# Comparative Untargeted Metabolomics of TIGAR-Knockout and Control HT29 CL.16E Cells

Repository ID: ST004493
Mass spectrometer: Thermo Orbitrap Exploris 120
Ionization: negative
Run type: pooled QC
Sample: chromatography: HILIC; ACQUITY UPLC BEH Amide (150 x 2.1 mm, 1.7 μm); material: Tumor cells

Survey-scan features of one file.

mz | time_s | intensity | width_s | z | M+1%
738.485 | 142 | 1.6e6 | 49 | - | -
120.032 | 142 | 1.3e6 | 1 | - | -
740.485 | 142 | 6.4e5 | 29 | - | -
515.992 | 142 | 4.3e5 | 19 | - | -
526.258 | 143 | 2.5e6 | 41 | 1 | 28
120.032 | 143 | 1.4e6 | 2 | - | -
497.659 | 143 | 4.8e5 | 23 | - | -
72.943 | 143 | 1.1e6 | 76 | - | -
837.670 | 144 | 5.2e5 | 18 | - | -
872.339 | 144 | 3.9e5 | 29 | - | -
332.059 | 144 | 1.6e6 | 30 | 1 | 12
1015.349 | 144 | 4.9e5 | 37 | - | -
731.334 | 145 | 5.6e5 | 48 | - | -
722.513 | 145 | 5.0e5 | 11 | - | -
138.941 | 145 | 4.0e5 | 71 | - | -
87.009 | 146 | 3.5e6 | 18 | - | -
80.965 | 146 | 3.2e6 | 8 | - | -
872.676 | 146 | 1.3e6 | 54 | - | -
945.257 | 146 | 6.9e5 | 4 | - | -
944.259 | 146 | 5.2e5 | 18 | - | -
721.501 | 146 | 3.9e5 | 10 | - | -
947.505 | 146 | 6.2e5 | 2 | - | -
551.328 | 147 | 4.4e5 | 8 | - | -
70.946 | 147 | 1.7e6 | 72 | - | -
720.497 | 147 | 8.5e5 | 9 | - | -
659.997 | 147 | 4.4e5 | 6 | - | -
120.032 | 148 | 1.5e6 | 1 | - | -
839.003 | 148 | 1.3e6 | 59 | 2 | 58
93.021 | 148 | 8.2e5 | 2 | - | -
201.067 | 148 | 7.2e5 | 31 | - | -
144.970 | 148 | 6.3e5 | 65 | - | -
835.010 | 148 | 5.0e5 | 4 | - | -
784.337 | 148 | 7.0e5 | 25 | - | -
300.040 | 148 | 4.8e5 | 86 | - | -
334.056 | 148 | 6.0e5 | 24 | - | -
764.672 | 148 | 5.1e5 | 33 | - | -
943.760 | 148 | 4.3e5 | 29 | - | -
243.096 | 149 | 3.3e6 | 5 | 1 | 18
238.012 | 149 | 1.2e6 | 5 | - | -
287.086 | 149 | 1.1e6 | 5 | 1 | 18
139.938 | 149 | 1.1e6 | 73 | - | -
890.010 | 149 | 4.1e5 | 6 | - | -
504.273 | 149 | 4.8e5 | 17 | - | -
730.003 | 150 | 8.2e5 | 23 | - | -
836.508 | 150 | 8.1e5 | 4 | - | -
802.004 | 150 | 5.3e5 | 2 | - | -
917.511 | 150 | 4.9e5 | 8 | - | -
929.762 | 150 | 4.8e5 | 24 | - | -
120.032 | 151 | 1.6e6 | 2 | - | -
233.025 | 151 | 6.0e5 | 19 | - | -
945.343 | 151 | 6.6e5 | 37 | - | -
870.679 | 151 | 5.8e5 | 23 | - | -
926.344 | 151 | 5.8e5 | 29 | - | -
941.516 | 151 | 4.2e5 | 27 | - | -
659.332 | 151 | 4.6e5 | 24 | - | -
169.834 | 152 | 1.6e6 | 38 | - | -
158.871 | 152 | 1.1e6 | 7 | - | -
947.006 | 152 | 8.2e5 | 32 | - | -
157.077 | 152 | 5.9e5 | 34 | - | -
499.656 | 152 | 5.9e5 | 12 | - | -
137.987 | 152 | 1.1e6 | 12 | - | -
766.004 | 152 | 7.0e5 | 4 | - | -
766.669 | 152 | 6.1e5 | 27 | - | -
877.759 | 152 | 5.7e5 | 4 | - | -
116.934 | 153 | 2.6e6 | 9 | - | -
125.900 | 153 | 1.9e6 | 9 | - | -
171.831 | 153 | 9.5e5 | 37 | - | -
127.897 | 153 | 5.5e5 | 9 | - | -
195.008 | 153 | 4.8e5 | 5 | - | -
876.759 | 153 | 4.1e5 | 10 | - | -
604.997 | 153 | 4.0e5 | 27 | - | -
142.973 | 153 | 1.6e6 | 85 | - | -
695.333 | 153 | 1.4e6 | 51 | - | -
248.080 | 153 | 5.3e5 | 6 | - | -
676.999 | 153 | 4.6e5 | 24 | - | -
160.868 | 153 | 7.0e5 | 9 | - | -
943.347 | 153 | 5.2e5 | 37 | - | -
697.996 | 153 | 4.5e5 | 7 | - | -
93.021 | 154 | 9.4e5 | 5 | - | -
136.948 | 154 | 6.6e5 | 68 | - | -
838.334 | 154 | 5.5e5 | 23 | - | -
918.010 | 154 | 4.9e5 | 24 | - | -
837.752 | 154 | 4.1e5 | 32 | - | -
945.509 | 154 | 1.2e6 | 24 | 1 | 72
930.262 | 154 | 5.6e5 | 27 | - | -
782.340 | 154 | 5.3e5 | 10 | - | -
497.167 | 154 | 4.9e5 | 8 | - | -
979.012 | 154 | 4.2e5 | 42 | - | -
167.837 | 154 | 1.5e6 | 22 | - | -
231.028 | 154 | 1.3e6 | 19 | - | -
982.010 | 154 | 1.0e6 | 34 | - | -
872.010 | 154 | 1.0e6 | 40 | - | -
785.003 | 154 | 8.7e5 | 28 | - | -
587.995 | 154 | 4.9e5 | 13 | - | -
836.675 | 155 | 1.5e6 | 47 | - | -
87.973 | 155 | 1.3e6 | 69 | - | -
918.509 | 155 | 5.0e5 | 8 | - | -
904.759 | 155 | 4.4e5 | 31 | - | -
864.008 | 155 | 4.1e5 | 20 | 1 | 81
1048.688 | 155 | 4.0e5 | 26 | - | -
925.013 | 155 | 3.9e5 | 40 | - | -
272.035 | 155 | 4.0e5 | 28 | - | -
891.508 | 156 | 5.3e5 | 10 | - | -
551.994 | 156 | 4.6e5 | 14 | - | -
841.334 | 156 | 4.5e5 | 19 | - | -
840.499 | 156 | 4.5e5 | 23 | - | -
120.032 | 156 | 1.5e6 | 2 | - | -
840.003 | 156 | 1.5e6 | 52 | - | -
874.673 | 156 | 1.0e6 | 42 | - | -
983.341 | 156 | 5.7e5 | 35 | - | -
834.678 | 156 | 5.6e5 | 37 | - | -
837.257 | 156 | 5.1e5 | 5 | - | -
834.012 | 156 | 4.6e5 | 13 | - | -
96.960 | 156 | 4.2e5 | 10 | - | -
979.348 | 156 | 1.4e6 | 41 | 1 | 35
837.507 | 156 | 1.2e6 | 31 | - | -
193.979 | 156 | 8.6e5 | 87 | - | -
786.334 | 156 | 4.6e5 | 39 | - | -
917.011 | 156 | 4.4e5 | 15 | - | -
871.344 | 157 | 7.6e5 | 43 | - | -
197.973 | 157 | 6.0e5 | 70 | - | -
801.339 | 157 | 4.7e5 | 21 | - | -
980.013 | 157 | 1.3e6 | 35 | - | -
783.006 | 157 | 8.1e5 | 32 | 2 | 62
800.673 | 157 | 4.8e5 | 15 | - | -
149.987 | 157 | 4.3e5 | 15 | - | -
903.261 | 157 | 3.9e5 | 31 | - | -
978.682 | 157 | 1.0e6 | 52 | - | -
927.010 | 157 | 6.2e5 | 9 | - | -
391.070 | 157 | 4.7e5 | 10 | - | -
874.999 | 157 | 4.2e5 | 9 | - | -
478.257 | 158 | 1.3e6 | 30 | - | -
195.976 | 158 | 1.1e6 | 85 | - | -
850.258 | 158 | 4.6e5 | 16 | - | -
983.002 | 158 | 4.1e5 | 44 | - | -
768.666 | 158 | 4.0e5 | 50 | - | -
123.949 | 158 | 5.5e5 | 59 | - | -
981.008 | 158 | 5.4e5 | 35 | - | -
125.946 | 158 | 4.7e5 | 67 | - | -
658.666 | 158 | 4.3e5 | 9 | - | -
836.009 | 159 | 2.1e6 | 58 | - | -
120.032 | 159 | 1.6e6 | 1 | - | -
942.515 | 159 | 5.8e5 | 3 | - | -
851.755 | 159 | 5.3e5 | 8 | - | -
933.258 | 159 | 4.6e5 | 18 | - | -
732.000 | 159 | 7.0e5 | 49 | - | -
732.665 | 159 | 4.0e5 | 43 | - | -
1016.679 | 159 | 5.7e5 | 5 | - | -
876.670 | 159 | 3.9e5 | 42 | - | -
687.999 | 160 | 1.4e6 | 3 | 1 | 28
932.758 | 160 | 4.8e5 | 40 | 1 | 68
588.661 | 160 | 4.2e5 | 39 | - | -
242.176 | 160 | 2.1e6 | 3 | 1 | 21
689.996 | 160 | 1.9e6 | 3 | 1 | 30
982.676 | 160 | 7.9e5 | 43 | - | -
925.679 | 160 | 5.3e5 | 7 | - | -
942.681 | 160 | 4.4e5 | 25 | - | -
102.020 | 160 | 4.2e5 | 7 | - | -
903.760 | 160 | 4.2e5 | 11 | 2 | 116
838.672 | 160 | 1.6e6 | 50 | - | -
946.009 | 160 | 1.3e6 | 52 | - | -
942.015 | 160 | 8.5e5 | 23 | - | -
783.671 | 160 | 7.9e5 | 30 | - | -
1014.683 | 160 | 5.1e5 | 4 | 1 | 43
892.507 | 160 | 5.0e5 | 9 | 2 | 83
931.007 | 160 | 4.8e5 | 15 | - | -
946.752 | 160 | 4.5e5 | 35 | - | -
477.262 | 160 | 4.1e5 | 14 | - | -
770.254 | 160 | 3.9e5 | 8 | 2 | 65
839.337 | 161 | 1.2e6 | 48 | - | -
981.345 | 161 | 1.1e6 | 52 | - | -
696.664 | 161 | 1.1e6 | 33 | - | -
932.259 | 161 | 5.5e5 | 16 | - | -
605.663 | 161 | 4.3e5 | 9 | - | -
943.013 | 161 | 9.0e5 | 18 | 2 | 118
835.343 | 161 | 8.8e5 | 53 | - | -
693.336 | 161 | 8.5e5 | 53 | - | -
948.005 | 161 | 6.5e5 | 14 | - | -
111.937 | 161 | 4.8e5 | 58 | - | -
121.030 | 162 | 6.9e5 | 19 | - | -
767.335 | 162 | 6.1e5 | 18 | - | -
892.006 | 162 | 5.0e5 | 2 | - | -
984.006 | 162 | 4.4e5 | 10 | - | -
877.259 | 162 | 4.1e5 | 33 | - | -
214.021 | 162 | 7.7e5 | 14 | - | -
116.035 | 162 | 4.9e5 | 33 | - | -
838.006 | 162 | 2.8e6 | 59 | - | -
837.340 | 162 | 1.7e6 | 56 | - | -
873.341 | 162 | 1.3e6 | 48 | - | -
977.351 | 162 | 5.5e5 | 36 | - | -
916.512 | 162 | 4.5e5 | 16 | - | -
919.008 | 162 | 4.5e5 | 19 | 1 | 63
982.337 | 162 | 4.2e5 | 23 | - | -
784.504 | 162 | 4.1e5 | 32 | - | -
135.042 | 162 | 3.9e5 | 4 | - | -
120.032 | 163 | 1.5e6 | 3 | - | -
93.021 | 163 | 8.9e5 | 5 | - | -
765.338 | 163 | 6.8e5 | 16 | - | -
946.676 | 163 | 5.4e5 | 10 | - | -
587.329 | 163 | 3.9e5 | 14 | - | -
694.667 | 163 | 1.3e6 | 56 | - | -
874.007 | 163 | 1.1e6 | 54 | - | -
261.107 | 163 | 4.2e5 | 5 | - | -
305.097 | 163 | 1.5e6 | 5 | 1 | 16
875.339 | 163 | 1.0e6 | 27 | - | -
498.990 | 163 | 5.6e5 | 14 | - | -
516.658 | 163 | 4.9e5 | 8 | - | -
839.664 | 163 | 4.8e5 | 33 | - | -
944.756 | 164 | 5.8e5 | 19 | - | -
919.507 | 164 | 4.0e5 | 15 | 2 | 77
140.976 | 164 | 1.7e6 | 85 | - | -
930.761 | 164 | 6.3e5 | 19 | - | -
203.081 | 164 | 4.8e5 | 16 | - | -
678.331 | 164 | 4.3e5 | 11 | - | -
275.104 | 164 | 3.9e5 | 24 | - | -
149.024 | 164 | 2.6e6 | 19 | - | -
140.986 | 164 | 2.5e6 | 20 | - | -
714.508 | 164 | 5.6e5 | 4 | 1 | 49
802.671 | 164 | 4.7e5 | 18 | - | -
835.509 | 164 | 4.5e5 | 25 | - | -
1034.347 | 164 | 4.3e5 | 30 | - | -
79.957 | 165 | 1.4e6 | 20 | - | -
214.030 | 165 | 1.3e6 | 32 | - | -
273.128 | 165 | 9.5e5 | 32 | - | -
89.970 | 165 | 9.1e5 | 73 | - | -
200.050 | 165 | 6.6e5 | 29 | - | -
840.669 | 165 | 6.6e5 | 35 | 3 | 105
838.252 | 165 | 4.4e5 | 10 | 2 | 107
947.252 | 165 | 4.3e5 | 17 | - | -
873.005 | 165 | 4.2e5 | 28 | - | -
878.257 | 165 | 4.2e5 | 26 | - | -
980.679 | 165 | 1.2e6 | 57 | - | -
876.005 | 165 | 7.4e5 | 13 | - | -
890.510 | 165 | 5.0e5 | 8 | - | -
729.337 | 165 | 5.0e5 | 15 | - | -
212.033 | 165 | 3.5e6 | 32 | - | -
203.087 | 165 | 9.5e5 | 11 | - | -
176.056 | 165 | 8.5e5 | 32 | - | -
697.330 | 165 | 6.8e5 | 40 | - | -
730.668 | 165 | 5.8e5 | 20 | - | -
850.757 | 165 | 5.0e5 | 8 | - | -
849.759 | 165 | 4.3e5 | 4 | - | -
588.660 | 165 | 4.0e5 | 11 | - | -
695.998 | 166 | 1.3e6 | 46 | - | -
945.755 | 166 | 5.2e5 | 23 | - | -
694.996 | 166 | 5.1e5 | 5 | - | -
979.678 | 166 | 4.1e5 | 36 | - | -
1014.017 | 166 | 4.0e5 | 29 | - | -
694.001 | 166 | 1.4e6 | 32 | - | -
873.670 | 166 | 4.4e5 | 20 | - | -
76.667 | 166 | 4.3e5 | 3 | - | -
944.679 | 166 | 7.6e5 | 20 | - | -
785.668 | 166 | 5.7e5 | 11 | - | -
981.672 | 166 | 5.0e5 | 19 | - | -
928.341 | 166 | 4.5e5 | 31 | - | -
905.758 | 166 | 4.5e5 | 17 | - | -
946.254 | 167 | 5.3e5 | 17 | - | -
641.664 | 167 | 4.4e5 | 29 | - | -
787.000 | 167 | 4.3e5 | 29 | - | -
929.007 | 167 | 4.0e5 | 17 | - | -
864.507 | 167 | 4.0e5 | 23 | - | -
841.999 | 167 | 3.9e5 | 17 | - | -
931.760 | 167 | 8.5e5 | 6 | - | -
891.009 | 167 | 6.6e5 | 7 | - | -
517.989 | 167 | 4.7e5 | 11 | - | -
640.997 | 167 | 4.7e5 | 12 | - | -
850.258 | 167 | 4.1e5 | 7 | - | -
294.073 | 167 | 4.0e5 | 4 | - | -
851.256 | 168 | 4.3e5 | 27 | - | -
768.001 | 168 | 5.2e5 | 19 | - | -
1049.353 | 168 | 5.1e5 | 29 | - | -
500.322 | 168 | 5.4e5 | 8 | - | -
944.511 | 169 | 1.3e6 | 27 | 2 | 111
112.988 | 169 | 8.4e5 | 19 | - | -
786.000 | 169 | 4.6e5 | 12 | - | -
109.942 | 169 | 1.1e6 | 75 | - | -
692.670 | 169 | 6.4e5 | 8 | 1 | 32
837.007 | 169 | 1.4e6 | 51 | - | -
120.032 | 170 | 1.4e6 | 2 | - | -
93.021 | 170 | 8.7e5 | 3 | - | -
88.004 | 170 | 4.1e5 | 18 | - | -
242.176 | 170 | 1.3e6 | 6 | - | -
838.505 | 170 | 1.1e6 | 30 | - | -
905.258 | 171 | 4.4e5 | 9 | - | -
1017.346 | 171 | 4.7e5 | 15 | - | -
1016.014 | 172 | 5.4e5 | 14 | - | -
498.325 | 173 | 6.3e5 | 13 | - | -
1018.011 | 173 | 4.2e5 | 16 | - | -
840.534 | 173 | 7.5e5 | 3 | 1 | 59
261.107 | 174 | 7.1e5 | 3 | - | -
305.097 | 174 | 1.3e6 | 3 | 1 | 16
842.546 | 174 | 6.8e5 | 4 | 1 | 42
816.532 | 176 | 7.1e5 | 5 | 1 | 48
814.516 | 176 | 6.3e5 | 4 | 1 | 50
120.032 | 176 | 1.3e6 | 3 | - | -
93.021 | 176 | 7.9e5 | 7 | - | -
750.521 | 176 | 4.3e5 | 4 | - | -
212.068 | 176 | 3.9e5 | 40 | - | -
818.548 | 177 | 1.4e6 | 3 | 1 | 49
778.554 | 177 | 7.1e5 | 4 | 1 | 55
806.545 | 177 | 6.3e5 | 3 | 1 | 47
780.564 | 177 | 4.1e5 | 3 | 1 | 51
119.035 | 177 | 7.1e5 | 15 | - | -
780.572 | 177 | 5.8e5 | 3 | 1 | 36
850.491 | 177 | 4.4e5 | 5 | - | -
269.034 | 177 | 4.0e5 | 4 | - | -
88.060 | 178 | 4.4e5 | 3 | - | -
183.007 | 178 | 9.6e5 | 12 | - | -
120.032 | 178 | 1.5e6 | 5 | - | -
228.029 | 178 | 1.2e6 | 11 | - | -
790.516 | 178 | 8.6e5 | 3 | 1 | 50
201.052 | 178 | 4.4e5 | 6 | - | -
173.057 | 178 | 4.0e5 | 5 | - | -
246.073 | 179 | 3.3e6 | 5 | - | -
752.537 | 179 | 1.4e6 | 4 | 1 | 48
780.529 | 179 | 6.4e5 | 4 | 1 | 44
778.514 | 179 | 6.2e5 | 4 | 1 | 41
410.058 | 179 | 4.8e5 | 4 | 1 | 28
101.036 | 180 | 8.7e5 | 8 | - | -
85.169 | 180 | 5.2e5 | 3 | - | -
156.041 | 180 | 5.0e5 | 5 | - | -
100.004 | 180 | 1.7e6 | 12 | - | -
752.500 | 180 | 5.5e5 | 3 | 1 | 46
738.485 | 182 | 3.2e6 | 3 | 1 | 41
742.498 | 182 | 4.4e5 | 3 | 1 | 39
177.040 | 183 | 1.4e6 | 13 | - | -
129.019 | 183 | 5.7e5 | 14 | - | -
712.469 | 184 | 6.7e5 | 3 | 1 | 35
288.047 | 184 | 2.2e6 | 4 | 1 | 10
120.032 | 184 | 1.3e6 | 1 | - | -
225.052 | 184 | 4.2e5 | 7 | - | -
409.074 | 185 | 2.1e6 | 3 | 1 | 18
445.051 | 185 | 1.1e6 | 3 | 1 | 21
553.304 | 185 | 7.6e5 | 3 | 1 | 39
120.032 | 186 | 1.2e6 | 2 | - | -
93.021 | 186 | 7.5e5 | 2 | - | -
556.306 | 187 | 9.2e5 | 4 | 1 | 38
329.191 | 187 | 8.7e5 | 3 | 1 | 18
412.074 | 187 | 6.9e5 | 3 | 1 | 19
208.935 | 187 | 5.2e5 | 33 | - | -
232.925 | 188 | 7.3e5 | 32 | - | -
130.931 | 189 | 5.1e5 | 8 | - | -
464.315 | 190 | 4.1e5 | 7 | - | -
240.043 | 190 | 1.4e6 | 3 | - | -
168.989 | 190 | 2.0e6 | 39 | - | -
120.032 | 190 | 1.3e6 | 1 | - | -
93.021 | 190 | 7.0e5 | 1 | - | -
242.040 | 190 | 4.3e5 | 3 | 1 | 29
710.417 | 191 | 7.1e5 | 3 | 1 | 37
288.030 | 191 | 6.0e5 | 3 | - | -
115.010 | 191 | 5.3e5 | 3 | - | -
584.313 | 191 | 2.3e6 | 4 | 1 | 30
180.078 | 191 | 1.2e6 | 2 | - | -
87.009 | 191 | 1.1e6 | 5 | - | -
323.040 | 191 | 7.9e5 | 2 | - | -
307.112 | 191 | 7.3e5 | 2 | - | -
554.289 | 191 | 1.4e6 | 2 | 1 | 31
684.402 | 192 | 1.2e6 | 3 | 1 | 39
530.289 | 192 | 7.4e5 | 3 | 1 | 25
236.093 | 193 | 5.9e5 | 2 | - | -
682.385 | 193 | 4.2e5 | 3 | 1 | 37
558.299 | 193 | 7.0e5 | 4 | 1 | 33
120.032 | 194 | 1.1e6 | 1 | - | -
93.021 | 194 | 6.2e5 | 1 | - | -
504.273 | 194 | 1.1e6 | 2 | 1 | 29
80.965 | 194 | 6.6e5 | 5 | - | -
79.957 | 194 | 4.3e5 | 6 | - | -
556.281 | 195 | 2.2e6 | 3 | 1 | 28
436.283 | 195 | 1.5e6 | 7 | 1 | 24
885.549 | 195 | 5.8e5 | 2 | 1 | 57
281.249 | 195 | 4.4e5 | 26 | 1 | 21
384.971 | 195 | 3.0e6 | 38 | - | -
478.257 | 195 | 3.0e6 | 2 | 1 | 25
881.519 | 195 | 4.1e5 | 2 | - | -
115.010 | 196 | 8.4e5 | 2 | - | -
287.046 | 196 | 5.7e5 | 2 | - | -
883.533 | 196 | 5.6e5 | 2 | 1 | 52
241.119 | 196 | 3.9e5 | 13 | - | -
584.313 | 197 | 3.0e6 | 2 | 1 | 33
530.265 | 197 | 6.2e5 | 3 | - | -
202.108 | 197 | 5.7e5 | 2 | - | -
861.550 | 197 | 5.1e5 | 2 | 1 | 40
863.564 | 197 | 4.5e5 | 2 | 1 | 52
558.299 | 198 | 1.1e6 | 2 | 1 | 28
835.535 | 198 | 1.0e6 | 2 | 1 | 45
833.518 | 198 | 5.8e5 | 2 | 1 | 65
807.503 | 199 | 6.7e5 | 2 | 1 | 42
556.281 | 199 | 2.5e6 | 2 | 1 | 30
120.032 | 199 | 1.0e6 | 1 | - | -
93.021 | 199 | 6.1e5 | 1 | - | -
760.513 | 199 | 4.3e5 | 4 | 1 | 47
225.052 | 200 | 1.5e6 | 3 | 1 | 12
298.050 | 200 | 6.0e5 | 2 | - | -
218.941 | 200 | 4.2e5 | 36 | - | -
284.035 | 200 | 2.8e6 | 2 | 1 | 12
320.011 | 200 | 5.8e5 | 2 | - | -
530.266 | 200 | 5.7e5 | 2 | 1 | 27
480.310 | 200 | 4.0e5 | 5 | 1 | 30
737.539 | 201 | 8.0e5 | 3 | 1 | 40
735.522 | 201 | 5.3e5 | 2 | 1 | 43
